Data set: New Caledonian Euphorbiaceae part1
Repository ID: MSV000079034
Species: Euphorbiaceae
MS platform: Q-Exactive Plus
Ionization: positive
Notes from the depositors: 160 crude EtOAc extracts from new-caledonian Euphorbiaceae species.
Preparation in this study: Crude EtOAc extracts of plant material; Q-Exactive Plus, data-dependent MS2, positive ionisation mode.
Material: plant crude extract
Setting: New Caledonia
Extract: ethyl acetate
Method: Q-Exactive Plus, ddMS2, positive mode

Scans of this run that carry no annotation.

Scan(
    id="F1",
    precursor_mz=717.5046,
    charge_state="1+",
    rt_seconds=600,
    mass_to_charge=np.array([81.0703, 134.0341, 147.0413, 148.0447, 289.1400, 290.1482, 291.1539, 407.2185, 450.3497, 451.2078, 673.5179, 674.5222, 699.4948, 717.5047]),
    i=np.array([1, 3, 54, 1, 10, 70, 5, 5, 2, 10, 14, 1, 5, 100])
)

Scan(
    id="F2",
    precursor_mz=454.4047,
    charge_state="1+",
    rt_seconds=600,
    mass_to_charge=np.array([55.0550, 57.0706, 60.0451, 69.0705, 70.0657, 71.0862, 81.0704, 83.0860, 95.0860, 97.1016, 154.1590, 318.7920, 436.3947, 454.4046]),
    i=np.array([9, 6, 13, 14, 5, 4, 10, 46, 2, 5, 3, 3, 3, 100])
)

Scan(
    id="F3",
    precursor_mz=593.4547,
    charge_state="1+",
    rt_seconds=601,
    mass_to_charge=np.array([74.0606, 327.1578, 447.2166, 459.2203, 460.2256, 461.2333, 487.2488, 491.2466, 505.2244, 533.2556, 534.2580, 564.2413, 575.2619, 593.4546]),
    i=np.array([1, 4, 1, 1, 7, 5, 1, 1, 1, 38, 13, 1, 1, 100])
)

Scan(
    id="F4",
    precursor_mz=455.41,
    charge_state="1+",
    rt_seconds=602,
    mass_to_charge=np.array([55.0550, 57.0707, 60.0452, 69.0706, 70.0658, 71.0863, 81.0705, 83.0861, 84.0894, 95.0859, 97.1017, 154.1590, 436.3947, 455.4083]),
    i=np.array([18, 15, 27, 31, 14, 7, 20, 100, 8, 5, 11, 7, 5, 92])
)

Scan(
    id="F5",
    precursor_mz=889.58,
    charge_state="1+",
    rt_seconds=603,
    mass_to_charge=np.array([503.2437, 504.2482, 516.2476, 522.2624, 531.2392, 532.2426, 549.2490, 550.2538, 551.2597, 560.2372, 592.2635, 609.2697, 610.2741, 611.2769]),
    i=np.array([38, 54, 25, 27, 38, 71, 55, 100, 62, 43, 46, 45, 84, 28])
)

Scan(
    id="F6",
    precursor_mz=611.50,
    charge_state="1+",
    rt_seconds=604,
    mass_to_charge=np.array([57.0705, 71.0861, 99.0806, 111.0442, 135.1166, 163.1117, 165.0908, 166.0942, 177.0910, 181.1220, 182.1255, 203.1065, 205.1225, 217.1221]),
    i=np.array([3, 4, 2, 8, 2, 4, 100, 21, 3, 8, 3, 6, 3, 18])
)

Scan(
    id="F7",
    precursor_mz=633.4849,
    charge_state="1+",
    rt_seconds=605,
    mass_to_charge=np.array([69.0706, 81.0707, 95.0858, 147.0415, 203.1053, 204.1120, 205.1155, 222.1221, 366.1739, 367.1878, 438.3483, 451.3522, 452.3590, 633.4851]),
    i=np.array([1, 1, 1, 13, 1, 78, 6, 1, 1, 17, 2, 6, 1, 100])
)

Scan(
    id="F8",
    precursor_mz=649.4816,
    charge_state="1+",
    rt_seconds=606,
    mass_to_charge=np.array([147.0415, 148.0498, 187.0365, 204.1120, 205.1163, 383.1823, 450.3463, 453.3322, 454.3395, 468.3574, 469.3583, 605.4875, 631.4656, 649.4790]),
    i=np.array([18, 18, 12, 100, 5, 42, 9, 14, 14, 97, 12, 14, 14, 84])
)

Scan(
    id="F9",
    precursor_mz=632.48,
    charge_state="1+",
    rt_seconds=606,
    mass_to_charge=np.array([95.0860, 109.1008, 143.9735, 147.0414, 203.1042, 204.1119, 205.1153, 222.1224, 325.0923, 365.1726, 367.1875, 438.3457, 451.3544, 452.3639]),
    i=np.array([1, 1, 1, 21, 2, 100, 2, 2, 1, 2, 14, 2, 15, 3])
)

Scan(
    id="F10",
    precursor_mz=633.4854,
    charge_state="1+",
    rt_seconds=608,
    mass_to_charge=np.array([81.0701, 95.0863, 147.0413, 199.1688, 203.1054, 204.1119, 205.1156, 343.0157, 367.1883, 438.3463, 451.3571, 452.3582, 593.8859, 633.4851]),
    i=np.array([1, 1, 13, 2, 2, 75, 3, 1, 14, 2, 5, 2, 1, 100])
)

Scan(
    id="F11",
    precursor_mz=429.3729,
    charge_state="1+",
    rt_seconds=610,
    mass_to_charge=np.array([57.0706, 71.0861, 81.0704, 85.1015, 95.0858, 149.0960, 163.1119, 164.0832, 165.0909, 177.0908, 191.1066, 205.1225, 219.1373, 311.2947]),
    i=np.array([19, 12, 6, 11, 7, 9, 13, 9, 100, 11, 14, 15, 6, 7])
)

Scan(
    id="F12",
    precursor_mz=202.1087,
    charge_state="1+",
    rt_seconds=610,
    mass_to_charge=np.array([79.0295, 93.0449, 95.0607, 114.9565, 119.0606, 120.0556, 121.0635, 134.0713, 145.1012, 161.0820, 162.0871, 175.0976, 179.0925, 202.1104]),
    i=np.array([4, 6, 3, 2, 3, 18, 4, 5, 3, 100, 5, 3, 6, 12])
)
